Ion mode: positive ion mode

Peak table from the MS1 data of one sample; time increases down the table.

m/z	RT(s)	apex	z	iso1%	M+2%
594.791	251	4.2e4	-	-	-
814.707	251	4.0e4	-	-	-
588.079	251	3.8e4	-	-	-
590.799	251	3.8e4	1	53	-
582.637	251	3.8e4	-	-	-
574.650	251	3.8e4	-	-	-
587.230	251	3.6e4	-	-	-
681.428	251	3.5e4	-	-	-
587.943	251	3.5e4	-	-	-
591.649	251	3.4e4	-	-	-
586.654	251	3.3e4	-	-	-
582.784	251	3.0e4	-	-	-
584.652	251	3.0e4	-	-	-
584.798	251	2.9e4	-	-	-
585.362	251	2.7e4	-	-	-
679.254	251	2.6e4	2	127	-
585.786	251	2.6e4	-	-	-
683.586	251	2.4e4	-	-	-
807.483	251	2.4e4	-	-	-
686.093	251	2.3e4	-	-	-
593.801	252	8.5e4	-	-	-
593.941	252	8.0e4	-	-	-
681.598	252	8.0e4	3	79	-
586.802	252	7.6e4	-	-	-
689.759	252	7.3e4	3	64	-
689.101	252	7.1e4	-	-	-
594.082	252	5.8e4	-	-	-
593.233	252	5.7e4	-	-	-
593.652	252	5.4e4	-	-	-
594.510	252	5.4e4	-	-	-
593.093	252	5.4e4	-	-	-
697.096	252	5.4e4	3	78	-
683.253	252	5.3e4	-	-	-
823.311	252	4.6e4	1	81	-
590.652	252	4.1e4	-	-	-
686.261	252	3.9e4	-	-	-
591.509	252	3.8e4	-	-	-
824.103	252	3.4e4	-	-	-
688.764	252	3.4e4	-	-	-
592.950	252	3.3e4	-	-	-
590.946	252	3.3e4	-	-	-
823.512	252	3.2e4	-	-	-
596.953	252	2.8e4	-	-	-
693.767	252	2.7e4	-	-	-
823.909	252	2.7e4	-	-	-
700.932	252	2.6e4	-	-	-
833.310	252	2.3e4	-	-	-
596.802	252	2.3e4	-	-	-
693.599	252	2.2e4	-	-	-
601.224	252	2.1e4	-	-	-
823.712	252	2.0e4	-	-	-
696.437	252	6.9e4	2	55	-
600.089	252	6.8e4	-	-	-
600.231	252	6.7e4	-	-	-
606.377	252	6.3e4	-	-	-
605.812	252	6.2e4	-	-	-
697.265	252	5.9e4	2	46	-
696.270	252	5.7e4	3	78	-
599.527	252	5.5e4	-	-	-
599.950	252	5.4e4	-	-	-
600.372	252	5.4e4	-	-	-
600.803	252	5.1e4	-	-	-
703.775	252	5.0e4	2	73	-
599.379	252	4.8e4	-	-	-
599.667	252	4.7e4	-	-	-
605.668	252	4.7e4	-	-	-
600.941	252	4.4e4	-	-	-
823.111	252	4.4e4	-	-	-
703.609	252	4.0e4	3	90	-
599.810	252	3.9e4	-	-	-
832.119	252	3.8e4	-	-	-
594.229	252	3.7e4	-	-	-
690.587	252	3.7e4	-	-	-
600.656	252	3.6e4	-	-	-
606.807	252	3.5e4	-	-	-
600.513	252	3.4e4	-	-	-
696.770	252	3.4e4	-	-	-
833.109	252	3.3e4	-	-	-
832.320	252	3.3e4	-	-	-
689.435	252	3.1e4	-	-	-
832.910	252	3.1e4	-	-	-
593.521	252	3.1e4	-	-	-
607.371	252	3.1e4	-	-	-
840.723	252	3.0e4	-	-	-
824.503	252	2.8e4	-	-	-
841.714	252	2.7e4	-	-	-
584.366	252	2.6e4	-	-	-
698.260	252	2.4e4	-	-	-
603.945	252	2.4e4	-	-	-
597.086	252	2.3e4	-	-	-
697.598	252	2.2e4	-	-	-
841.519	252	2.1e4	-	-	-
696.102	252	2.1e4	-	-	-
832.713	252	2.0e4	-	-	-
700.768	252	2.0e4	-	-	-
591.220	252	1.9e4	-	-	-
840.521	252	1.6e4	-	-	-
606.520	252	6.5e4	-	-	-
606.664	252	5.7e4	-	-	-
605.959	252	5.6e4	-	-	-
